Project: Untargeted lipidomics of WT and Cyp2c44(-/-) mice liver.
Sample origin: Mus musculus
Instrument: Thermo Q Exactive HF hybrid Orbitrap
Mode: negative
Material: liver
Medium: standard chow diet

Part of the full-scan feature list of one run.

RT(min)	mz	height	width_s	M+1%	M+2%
9.40	724.6460	1.4e5	9	-	-
9.42	300.9675	2.8e5	7	-	-
9.42	1029.9406	1.0e5	13	-	-
9.44	1419.9355	8.8e5	6	80	-
9.44	887.8436	4.9e5	7	70	-
9.44	1495.3140	2.6e5	8	-	-
9.46	1004.7705	1.2e6	5	69	-
9.46	803.7868	1.0e6	8	51	-
9.46	1469.9503	8.6e5	6	79	-
9.46	1030.7850	7.9e5	6	73	-
9.46	805.7635	6.0e5	8	63	-
9.46	885.5509	4.7e5	8	-	-
9.46	757.7451	4.4e5	6	63	-
9.46	843.8188	1.8e5	8	-	-
9.46	933.8839	1.3e5	8	-	-
9.48	696.6392	1.2e6	8	-	-
9.48	859.8500	7.5e5	6	61	-
9.48	890.6868	7.5e5	5	-	-
9.48	916.7023	6.5e5	5	49	-
9.48	1433.9514	6.1e5	3	78	-
9.48	786.6372	5.5e5	5	-	-
9.48	745.7454	4.2e5	8	48	-
9.48	915.8753	3.2e5	6	53	-
9.48	748.4863	2.8e5	3	-	-
9.48	929.8934	2.8e5	8	73	-
9.48	901.8580	2.7e5	10	60	-
9.48	850.5621	2.7e5	8	47	-
9.48	945.8836	2.4e5	6	-	-
9.48	1012.7738	2.1e5	8	-	-
9.48	738.6645	2.0e5	5	-	-
9.48	987.9378	2.0e5	5	-	-
9.48	1523.9903	1.8e5	3	-	-
9.48	535.5465	1.6e5	5	-	-
9.48	240.0590	1.5e5	18	-	-
9.48	214.9693	1.4e5	6	-	-
9.48	973.9174	1.3e5	8	-	-
9.48	827.5647	1.1e5	3	77	-
9.48	955.9061	1.1e5	11	-	-
9.48	768.5502	1.0e5	3	-	-
9.48	832.6059	1.0e5	3	-	-
9.50	773.7760	1.1e6	5	61	-
9.50	670.5920	9.2e5	4	45	-
9.50	634.6108	6.0e5	4	-	-
9.50	857.8341	5.7e5	6	54	-
9.50	875.8442	5.0e5	6	53	-
9.50	1318.2498	4.9e5	3	-	-
9.50	889.8617	4.8e5	6	61	25
9.50	748.6082	4.6e5	5	-	-
9.50	871.8504	2.9e5	5	72	-
9.50	904.8834	2.3e5	6	-	-
9.50	828.6512	2.0e5	4	-	-
9.50	735.4789	1.8e5	5	111	-
9.50	621.6215	1.6e5	5	-	-
9.50	885.8677	1.3e5	5	-	-
9.52	1395.9346	1.1e6	5	94	42
9.52	887.7244	4.2e5	6	52	-
9.52	710.4715	3.5e5	4	97	-
9.52	678.6418	2.0e5	4	-	-
9.52	1056.8045	1.6e5	5	-	-
9.54	1041.7929	5.6e5	5	-	-
9.54	1447.7540	4.2e5	4	83	-
9.54	361.9915	4.1e5	6	-	-
9.54	362.2422	3.4e5	6	-	-
9.54	1448.1799	3.4e5	6	89	-
9.54	1448.7997	2.9e5	4	-	-
9.54	1448.2433	1.0e5	5	-	-
9.58	1048.2991	6.6e5	4	152	-
9.58	736.4867	2.9e5	5	87	-
9.58	1061.3049	1.6e5	3	87	-
9.58	1499.9908	1.0e6	4	74	-
9.58	831.8177	9.3e5	5	56	20
9.58	1435.9673	8.4e5	5	99	46
9.58	690.1013	5.6e5	5	-	-
9.58	720.6507	5.4e5	5	48	-
9.58	699.2131	5.3e5	5	-	-
9.58	652.6242	1.9e5	5	39	-
9.58	726.6645	1.9e5	4	41	-
9.58	1032.8020	1.7e5	4	-	-
9.58	1524.0000	1.6e5	4	113	81
9.58	817.7989	1.4e5	5	-	-
9.58	300.9606	1.1e5	9	-	-
9.60	684.6085	1.2e6	4	40	35
9.60	648.6265	1.1e6	4	37	-
9.60	762.6229	9.9e5	4	50	-
9.60	845.8351	5.8e5	4	66	-
9.60	799.7917	3.5e5	4	53	-
9.60	773.7751	3.2e5	5	49	-
9.60	1409.9540	2.6e5	5	90	-
9.60	1461.9793	2.4e5	5	93	-
9.60	635.6339	2.0e5	6	-	-
9.60	915.8768	1.7e5	3	-	-
9.60	957.9252	1.7e5	8	67	-
9.60	943.9039	1.6e5	6	-	-
9.60	663.6663	1.5e5	10	-	-
9.60	930.8920	1.4e5	6	-	-
9.62	847.8096	4.8e5	5	66	-
9.62	899.8799	3.3e5	7	70	-
9.62	817.8394	3.0e5	5	41	-
9.62	787.7902	2.8e5	6	59	-
9.62	666.6407	2.1e5	5	48	-
